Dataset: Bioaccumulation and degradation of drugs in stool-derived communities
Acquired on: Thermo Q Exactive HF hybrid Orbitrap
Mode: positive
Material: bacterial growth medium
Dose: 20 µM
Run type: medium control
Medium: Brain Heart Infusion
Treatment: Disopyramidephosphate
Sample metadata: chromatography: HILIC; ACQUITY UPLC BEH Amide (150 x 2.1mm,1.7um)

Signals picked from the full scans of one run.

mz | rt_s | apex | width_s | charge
373.2447 | 96 | 7.8e5 | 4 | -
259.1441 | 96 | 7.5e5 | 14 | -
288.1917 | 96 | 7.3e5 | 5 | -
439.2554 | 96 | 5.7e5 | 9 | -
248.1127 | 96 | 5.6e5 | 8 | -
185.0921 | 96 | 5.4e5 | 8 | -
204.0867 | 96 | 4.9e5 | 9 | -
139.9634 | 96 | 4.1e5 | 12 | -
192.1496 | 96 | 4.0e5 | 6 | -
138.1026 | 96 | 3.4e5 | 6 | -
195.1493 | 96 | 1.6e6 | 8 | 1
570.3137 | 96 | 1.2e6 | 4 | 1
271.1659 | 96 | 8.0e5 | 13 | -
228.1342 | 96 | 5.8e5 | 8 | -
463.2412 | 97 | 1.8e6 | 4 | 1
236.1645 | 97 | 3.6e5 | 6 | -
141.1023 | 97 | 2.5e6 | 6 | 1
284.1605 | 97 | 9.0e5 | 7 | -
119.0354 | 97 | 8.7e5 | 8 | -
539.1797 | 97 | 6.5e5 | 5 | 1
136.5075 | 97 | 5.9e5 | 4 | -
135.6180 | 97 | 5.7e5 | 3 | -
379.1063 | 97 | 4.2e5 | 6 | -
199.1441 | 97 | 3.4e5 | 6 | -
423.1322 | 97 | 3.3e5 | 7 | -
140.0819 | 98 | 2.1e6 | 5 | -
338.0797 | 98 | 1.4e6 | 7 | 1
343.0587 | 98 | 1.2e6 | 5 | -
232.1445 | 98 | 8.7e5 | 7 | -
374.1744 | 98 | 8.4e5 | 5 | -
364.2230 | 98 | 6.4e5 | 5 | -
384.0853 | 98 | 6.3e5 | 5 | -
275.1603 | 98 | 6.1e5 | 9 | -
103.0545 | 98 | 4.9e5 | 8 | -
117.0660 | 98 | 4.0e5 | 5 | -
345.2133 | 98 | 3.8e5 | 7 | -
449.2759 | 98 | 3.5e5 | 4 | -
315.1451 | 98 | 1.4e6 | 5 | 1
209.1285 | 98 | 1.0e6 | 9 | -
60.7828 | 98 | 6.1e5 | 5 | -
155.1179 | 98 | 6.0e5 | 7 | -
457.2657 | 98 | 5.5e5 | 11 | -
287.0697 | 98 | 4.5e5 | 7 | -
536.3081 | 98 | 4.5e5 | 8 | -
60.7838 | 98 | 4.4e5 | 5 | -
302.1710 | 98 | 4.3e5 | 14 | -
244.1310 | 98 | 3.9e5 | 5 | -
195.1128 | 99 | 2.1e6 | 4 | 1
507.2430 | 99 | 1.3e6 | 3 | -
227.1501 | 99 | 1.2e6 | 5 | -
428.2143 | 99 | 1.1e6 | 3 | -
360.2129 | 99 | 8.4e5 | 7 | -
376.1867 | 99 | 6.5e5 | 7 | 1
230.1401 | 99 | 5.2e5 | 33 | -
538.3236 | 99 | 4.7e5 | 5 | -
328.9155 | 99 | 4.3e5 | 13 | -
331.2241 | 99 | 4.0e5 | 5 | -
315.1703 | 99 | 4.0e5 | 4 | -
482.1336 | 99 | 3.4e5 | 3 | -
222.1125 | 99 | 4.6e6 | 6 | 1
354.1344 | 99 | 3.7e6 | 3 | 1
165.1023 | 99 | 1.6e6 | 6 | 1
277.0132 | 99 | 1.3e6 | 5 | -
235.9867 | 99 | 9.1e5 | 5 | -
116.1072 | 99 | 5.7e5 | 13 | -
188.1645 | 99 | 4.9e5 | 9 | -
146.0965 | 99 | 4.9e5 | 4 | -
244.1182 | 99 | 3.8e5 | 18 | -
293.1469 | 99 | 3.8e5 | 2 | -
212.1281 | 99 | 1.2e6 | 9 | -
340.1692 | 99 | 9.4e5 | 2 | -
171.1128 | 99 | 8.8e5 | 6 | -
285.1440 | 99 | 7.1e5 | 4 | -
265.1173 | 99 | 6.1e5 | 9 | -
158.0925 | 99 | 6.0e5 | 4 | -
352.1730 | 99 | 4.1e5 | 3 | -
187.0908 | 99 | 3.7e5 | 4 | -
136.0314 | 100 | 1.5e6 | 4 | -
217.1184 | 100 | 1.2e6 | 10 | -
264.1378 | 100 | 1.1e6 | 4 | -
113.1075 | 100 | 9.8e5 | 7 | -
179.1179 | 100 | 9.7e5 | 13 | -
541.1228 | 100 | 6.6e5 | 2 | -
115.0868 | 100 | 5.6e5 | 5 | -
99.0556 | 100 | 5.3e5 | 6 | -
202.1438 | 100 | 4.1e5 | 8 | -
97.0764 | 100 | 3.2e6 | 6 | -
379.1726 | 100 | 2.4e6 | 2 | 1
169.0609 | 100 | 2.0e6 | 4 | -
258.1350 | 100 | 1.4e6 | 2 | -
241.0619 | 100 | 1.2e6 | 2 | -
253.1548 | 100 | 5.4e5 | 5 | -
208.0694 | 100 | 3.6e5 | 2 | -
186.0874 | 101 | 4.7e6 | 4 | -
111.0555 | 101 | 3.0e6 | 16 | 1
155.0816 | 101 | 2.9e6 | 5 | -
229.1183 | 101 | 2.3e6 | 7 | 1
175.0018 | 101 | 1.3e6 | 3 | -
345.0019 | 101 | 1.2e6 | 4 | -
128.0820 | 101 | 1.1e6 | 5 | -
267.1705 | 101 | 7.4e5 | 7 | -
415.1978 | 101 | 6.8e5 | 3 | -
175.1189 | 101 | 6.1e5 | 6 | -
377.1005 | 101 | 5.1e5 | 2 | -
189.1135 | 101 | 5.0e5 | 7 | -
207.1127 | 101 | 4.7e5 | 5 | -
119.0163 | 101 | 4.3e5 | 3 | -
322.1259 | 101 | 3.9e5 | 2 | -
386.0281 | 101 | 3.3e5 | 3 | -
273.0844 | 101 | 4.8e6 | 3 | 1
84.0812 | 101 | 4.1e6 | 6 | -
102.1029 | 101 | 2.5e6 | 4 | -
113.0348 | 101 | 2.1e6 | 4 | -
182.1038 | 101 | 1.6e6 | 4 | -
213.1234 | 101 | 1.5e6 | 11 | -
295.0664 | 101 | 1.3e6 | 3 | -
245.0769 | 101 | 1.0e6 | 4 | -
170.0925 | 101 | 9.0e5 | 4 | -
211.1442 | 101 | 8.9e5 | 13 | -
225.1598 | 101 | 8.3e5 | 6 | -
340.0227 | 101 | 6.7e5 | 4 | -
277.9972 | 101 | 6.6e5 | 4 | -
281.0334 | 101 | 5.5e5 | 4 | -
216.1019 | 101 | 4.9e5 | 3 | -
435.0349 | 101 | 4.7e5 | 2 | -
381.0493 | 101 | 3.7e5 | 3 | -
188.0918 | 101 | 3.7e5 | 5 | -
138.0430 | 101 | 2.7e6 | 4 | -
170.0813 | 101 | 1.5e6 | 4 | -
236.9707 | 101 | 1.3e6 | 3 | -
259.0791 | 101 | 7.0e5 | 3 | -
257.1497 | 101 | 5.6e5 | 5 | -
130.1591 | 101 | 5.3e5 | 11 | -
260.1857 | 101 | 4.5e5 | 4 | -
355.1185 | 101 | 3.4e5 | 2 | -
60.0813 | 102 | 7.7e5 | 3 | -
486.1767 | 102 | 7.6e5 | 3 | -
95.0495 | 102 | 4.3e5 | 6 | -
146.0812 | 102 | 4.1e5 | 6 | -
221.1285 | 102 | 3.4e5 | 6 | -
278.1136 | 102 | 2.7e6 | 5 | 1
120.0558 | 102 | 2.5e6 | 4 | -
118.1229 | 102 | 1.3e6 | 6 | -
302.1138 | 102 | 9.3e5 | 3 | -
89.5072 | 102 | 6.0e5 | 6 | -
133.0610 | 102 | 4.8e5 | 2 | -
346.1873 | 102 | 4.6e5 | 5 | -
210.1351 | 102 | 3.6e5 | 3 | -
254.1234 | 103 | 2.1e6 | 4 | -
284.1394 | 103 | 1.9e6 | 5 | -
144.0808 | 103 | 1.9e6 | 4 | -
100.1124 | 103 | 1.8e6 | 6 | -
458.0620 | 103 | 1.1e6 | 2 | -
136.0755 | 103 | 9.3e5 | 2 | -
282.1545 | 103 | 9.2e5 | 3 | -
566.0933 | 103 | 5.5e5 | 2 | -
161.1074 | 103 | 5.5e5 | 3 | -
163.0602 | 103 | 4.4e5 | 4 | -
85.0846 | 103 | 3.7e5 | 4 | -
67.0264 | 103 | 4.0e6 | 5 | -
146.0713 | 103 | 3.2e6 | 4 | -
237.0968 | 103 | 7.0e5 | 3 | -
89.0601 | 103 | 6.6e5 | 65 | -
152.0707 | 103 | 5.3e5 | 2 | -
213.1346 | 103 | 5.3e5 | 4 | -
185.1286 | 103 | 5.1e5 | 6 | -
87.0921 | 103 | 5.1e5 | 3 | -
134.0713 | 103 | 3.8e5 | 4 | -
178.0730 | 103 | 3.7e5 | 2 | -
145.0608 | 103 | 3.3e5 | 2 | -
363.0500 | 103 | 2.3e6 | 5 | -
350.1556 | 103 | 8.9e5 | 3 | -
67.2761 | 103 | 6.9e5 | 5 | -
319.1616 | 103 | 5.7e5 | 2 | -
269.3383 | 103 | 5.5e5 | 4 | -
146.1539 | 103 | 4.2e5 | 3 | -
368.0289 | 104 | 2.9e6 | 5 | 1
136.0757 | 104 | 1.4e6 | 2 | -
229.0972 | 104 | 1.0e6 | 6 | -
163.0866 | 104 | 8.1e5 | 3 | -
124.0758 | 104 | 7.6e5 | 5 | -
144.1131 | 104 | 5.7e5 | 5 | -
242.1175 | 104 | 5.2e5 | 2 | -
83.0608 | 104 | 4.2e6 | 6 | -
128.1071 | 104 | 2.9e6 | 4 | -
116.1435 | 104 | 2.2e6 | 17 | -
160.1081 | 104 | 2.2e6 | 3 | -
589.1200 | 104 | 1.5e6 | 5 | 1
313.1619 | 104 | 1.0e6 | 3 | -
467.1998 | 104 | 1.0e6 | 3 | -
296.0327 | 104 | 7.8e5 | 5 | -
274.2742 | 104 | 5.9e5 | 10 | -
301.1546 | 104 | 4.7e5 | 5 | -
522.1031 | 104 | 2.2e6 | 3 | 1
201.0871 | 104 | 1.3e6 | 3 | -
268.0769 | 104 | 1.2e6 | 4 | -
213.0869 | 104 | 9.4e5 | 4 | -
268.1361 | 104 | 6.9e5 | 4 | -
266.8781 | 104 | 5.0e5 | 4 | -
436.0848 | 104 | 4.7e5 | 2 | -
109.0226 | 104 | 4.0e5 | 4 | -
268.1173 | 105 | 2.4e6 | 4 | -
104.0700 | 105 | 9.2e5 | 8 | -
635.1615 | 105 | 8.3e5 | 3 | -
245.1284 | 105 | 8.0e5 | 6 | -
173.1227 | 105 | 6.0e5 | 4 | -
251.1758 | 105 | 5.3e5 | 3 | -
370.0296 | 105 | 4.3e5 | 3 | -
230.1442 | 105 | 3.2e6 | 3 | -
98.5124 | 105 | 2.9e6 | 14 | -
269.1861 | 105 | 7.9e5 | 5 | -
100.0873 | 105 | 5.2e5 | 4 | -
435.0822 | 106 | 2.1e6 | 4 | -
186.1238 | 106 | 9.5e5 | 4 | -
268.1876 | 106 | 9.4e5 | 4 | -
195.1607 | 106 | 8.7e5 | 4 | -
309.2282 | 106 | 6.4e5 | 4 | -
113.7235 | 106 | 5.8e5 | 3 | -
249.1072 | 106 | 5.4e5 | 2 | -
92.0373 | 106 | 4.6e5 | 6 | -
113.7259 | 106 | 2.0e6 | 2 | -
440.1084 | 106 | 1.4e6 | 2 | -
327.0501 | 106 | 9.9e5 | 3 | -
164.1363 | 106 | 8.7e5 | 82 | -
261.1445 | 106 | 7.4e5 | 5 | -
215.0879 | 106 | 4.5e5 | 4 | -
136.0482 | 106 | 1.2e6 | 4 | -
255.0174 | 106 | 1.1e6 | 4 | -
127.0868 | 106 | 8.9e5 | 3 | -
292.1292 | 107 | 9.7e5 | 4 | -
181.9882 | 107 | 7.1e5 | 25 | -
158.0816 | 107 | 4.6e5 | 2 | -
104.0873 | 107 | 4.9e6 | 2 | -
89.0424 | 107 | 3.7e6 | 3 | -
102.0916 | 107 | 3.2e6 | 5 | -
106.0688 | 107 | 3.0e6 | 3 | -
158.0271 | 107 | 1.4e6 | 32 | -
60.0643 | 107 | 7.3e5 | 4 | -
97.9691 | 108 | 7.7e5 | 9 | -
60.0813 | 108 | 2.1e6 | 3 | -
312.1917 | 108 | 1.7e6 | 4 | -
170.1290 | 108 | 7.8e5 | 2 | -
148.1141 | 108 | 6.4e5 | 4 | -
164.0567 | 108 | 7.8e5 | 3 | -
150.0583 | 108 | 4.6e5 | 3 | -
104.4055 | 109 | 4.1e6 | 3 | -
103.8103 | 109 | 3.5e6 | 3 | 3
207.2068 | 109 | 3.3e6 | 2 | -
188.1282 | 109 | 3.8e6 | 6 | -
81.0340 | 109 | 3.0e6 | 4 | -
168.0961 | 109 | 1.0e6 | 4 | -
112.0871 | 109 | 8.9e5 | 3 | -
330.0381 | 109 | 3.7e5 | 3 | -
251.1756 | 110 | 1.5e6 | 4 | -
175.1193 | 110 | 7.1e5 | 10 | -
114.0914 | 110 | 1.3e6 | 5 | -
125.0905 | 110 | 1.1e6 | 17 | -
187.0866 | 110 | 6.4e5 | 2 | -
201.0871 | 110 | 5.3e5 | 3 | -
72.0813 | 111 | 4.1e6 | 4 | -
156.1020 | 111 | 1.5e6 | 3 | -
147.1129 | 111 | 7.9e5 | 11 | -
287.8887 | 111 | 3.4e5 | 2 | -
85.0764 | 111 | 4.1e6 | 2 | -
214.1186 | 111 | 2.6e6 | 3 | -
285.1597 | 111 | 1.4e6 | 2 | -
208.1809 | 111 | 1.1e6 | 3 | -
158.1177 | 111 | 9.4e5 | 14 | -
170.0925 | 111 | 5.7e5 | 2 | -
243.1453 | 111 | 4.9e5 | 4 | -
254.1865 | 111 | 4.7e5 | 2 | -
247.1079 | 111 | 3.7e5 | 6 | -
156.0769 | 112 | 4.4e6 | 3 | 1
186.0761 | 112 | 2.4e6 | 4 | -
180.1019 | 112 | 1.5e6 | 3 | -
390.1758 | 112 | 8.0e5 | 3 | -
311.1060 | 112 | 7.1e5 | 2 | -
217.0643 | 112 | 4.7e5 | 3 | -
202.1228 | 112 | 4.6e5 | 27 | -
92.0372 | 112 | 4.1e5 | 4 | -
270.0949 | 112 | 4.0e5 | 3 | -
230.1024 | 112 | 4.4e6 | 4 | -
158.0925 | 112 | 1.9e6 | 2 | -
272.1283 | 112 | 7.4e5 | 2 | -
146.9804 | 112 | 6.2e5 | 4 | -
212.0918 | 112 | 6.0e5 | 3 | -
249.1599 | 112 | 3.9e5 | 4 | -
98.0716 | 112 | 3.5e5 | 4 | -
604.3002 | 112 | 3.4e5 | 2 | -
269.1861 | 112 | 4.1e6 | 6 | 1
197.1286 | 112 | 4.0e6 | 3 | 1
151.0755 | 112 | 2.4e6 | 3 | -
747.3716 | 112 | 2.2e6 | 4 | 1
168.1020 | 112 | 1.9e6 | 2 | -
313.2122 | 112 | 7.3e5 | 3 | -
469.2661 | 112 | 6.4e5 | 3 | -
487.2766 | 112 | 6.1e5 | 4 | -
510.2925 | 112 | 5.6e5 | 2 | -
413.2396 | 112 | 5.1e5 | 4 | -
181.0972 | 112 | 4.0e5 | 4 | -
384.1881 | 112 | 3.9e5 | 2 | -
205.0974 | 112 | 3.8e5 | 3 | -
118.1229 | 112 | 3.8e5 | 11 | -
660.3172 | 112 | 3.4e5 | 4 | -
126.0551 | 113 | 8.2e5 | 15 | -
307.1437 | 113 | 4.8e5 | 5 | -
198.1126 | 113 | 4.6e5 | 3 | -
123.0918 | 113 | 4.4e5 | 9 | -
769.3531 | 113 | 3.6e5 | 4 | -
90.0554 | 113 | 3.3e6 | 12 | -
261.1236 | 113 | 1.1e6 | 3 | -
378.2393 | 113 | 1.0e6 | 5 | -
310.2126 | 113 | 7.4e5 | 3 | -
220.1081 | 113 | 7.0e5 | 2 | -
354.1662 | 113 | 4.6e5 | 5 | -
331.1976 | 113 | 4.3e5 | 3 | -
244.2021 | 113 | 4.0e5 | 3 | -
129.0660 | 113 | 3.3e5 | 10 | -
84.0812 | 114 | 4.8e6 | 7 | -
505.2298 | 114 | 2.2e6 | 3 | 1
176.0919 | 114 | 1.1e6 | 5 | -
264.1134 | 114 | 1.1e6 | 2 | -
293.1134 | 114 | 1.0e6 | 2 | -
86.0605 | 114 | 9.8e5 | 8 | -
328.1868 | 114 | 4.8e5 | 5 | -
624.2463 | 114 | 4.7e5 | 6 | -
651.3714 | 114 | 4.0e5 | 2 | -
521.2244 | 114 | 3.5e5 | 2 | -
136.0759 | 114 | 3.4e5 | 3 | -
325.1874 | 114 | 3.3e5 | 3 | -
542.2825 | 114 | 1.1e6 | 2 | 1
271.1440 | 114 | 1.1e6 | 3 | -
275.1027 | 114 | 1.1e6 | 3 | -
568.2982 | 114 | 9.2e5 | 3 | 1
489.3077 | 114 | 8.4e5 | 4 | 1
305.1498 | 114 | 7.7e5 | 3 | -
299.1967 | 114 | 5.2e5 | 3 | -
304.1741 | 114 | 4.3e5 | 6 | -
369.2136 | 114 | 3.9e5 | 5 | -
180.1132 | 114 | 3.8e5 | 3 | -
343.1292 | 114 | 3.3e5 | 2 | -
237.1599 | 115 | 1.6e6 | 4 | -
324.0643 | 115 | 1.1e6 | 6 | 1
155.0815 | 115 | 1.1e6 | 3 | -
287.1714 | 115 | 9.8e5 | 4 | -
182.0813 | 115 | 9.8e5 | 5 | -
586.3814 | 115 | 9.0e5 | 2 | 1
398.2400 | 115 | 8.9e5 | 5 | -
416.3234 | 115 | 8.0e5 | 4 | 1
329.0433 | 115 | 7.9e5 | 6 | -
347.1968 | 115 | 7.4e5 | 2 | -
274.1762 | 115 | 7.2e5 | 5 | -
399.2241 | 115 | 7.2e5 | 5 | 1
590.2840 | 115 | 7.2e5 | 3 | -
140.1071 | 115 | 6.6e5 | 3 | -
520.2409 | 115 | 6.5e5 | 3 | 1
127.0868 | 115 | 6.5e5 | 3 | -
324.1292 | 115 | 5.9e5 | 3 | -
219.1129 | 115 | 5.8e5 | 5 | -
382.1836 | 115 | 5.6e5 | 3 | -
503.2532 | 115 | 5.3e5 | 3 | -
372.2247 | 115 | 4.8e5 | 3 | -
372.2129 | 115 | 4.8e5 | 4 | -
431.2655 | 115 | 4.2e5 | 5 | -
150.0775 | 115 | 3.5e5 | 2 | -
320.1718 | 115 | 3.4e5 | 2 | -
232.1544 | 115 | 2.5e6 | 3 | 1
324.2031 | 115 | 1.8e6 | 3 | 1
270.1450 | 115 | 1.1e6 | 4 | -
501.2714 | 115 | 9.3e5 | 2 | -
455.3231 | 115 | 9.1e5 | 4 | 1
113.0712 | 115 | 7.0e5 | 3 | -
68.1300 | 115 | 6.7e5 | 3 | -
110.0603 | 115 | 6.2e5 | 3 | -
196.1446 | 115 | 5.6e5 | 3 | -
224.1282 | 115 | 4.8e5 | 6 | -
581.3659 | 115 | 4.2e5 | 3 | -
326.1714 | 115 | 4.1e5 | 6 | -
339.1664 | 115 | 4.0e5 | 4 | -
239.1503 | 115 | 3.4e5 | 3 | -
120.0810 | 115 | 1.9e6 | 5 | 1
507.2819 | 115 | 1.8e6 | 3 | 1
153.0408 | 115 | 1.8e6 | 3 | -
169.2571 | 115 | 1.2e6 | 2 | -
66.1159 | 115 | 6.9e5 | 3 | -
211.1078 | 115 | 6.7e5 | 5 | -
266.1864 | 115 | 6.6e5 | 4 | -
84.1264 | 115 | 3.8e5 | 2 | -
365.1822 | 116 | 4.2e6 | 3 | 1
130.0976 | 116 | 3.8e6 | 2 | -
190.1075 | 116 | 2.1e6 | 7 | 1
206.0847 | 116 | 1.9e6 | 3 | 1
128.1072 | 116 | 1.7e6 | 3 | -
134.0714 | 116 | 1.6e6 | 3 | -
479.2118 | 116 | 9.3e5 | 4 | 1
203.0486 | 116 | 7.4e5 | 5 | -
370.0699 | 116 | 6.2e5 | 5 | -
114.0552 | 116 | 6.1e5 | 5 | -
275.1392 | 116 | 6.0e5 | 4 | -
511.1489 | 116 | 5.3e5 | 4 | -
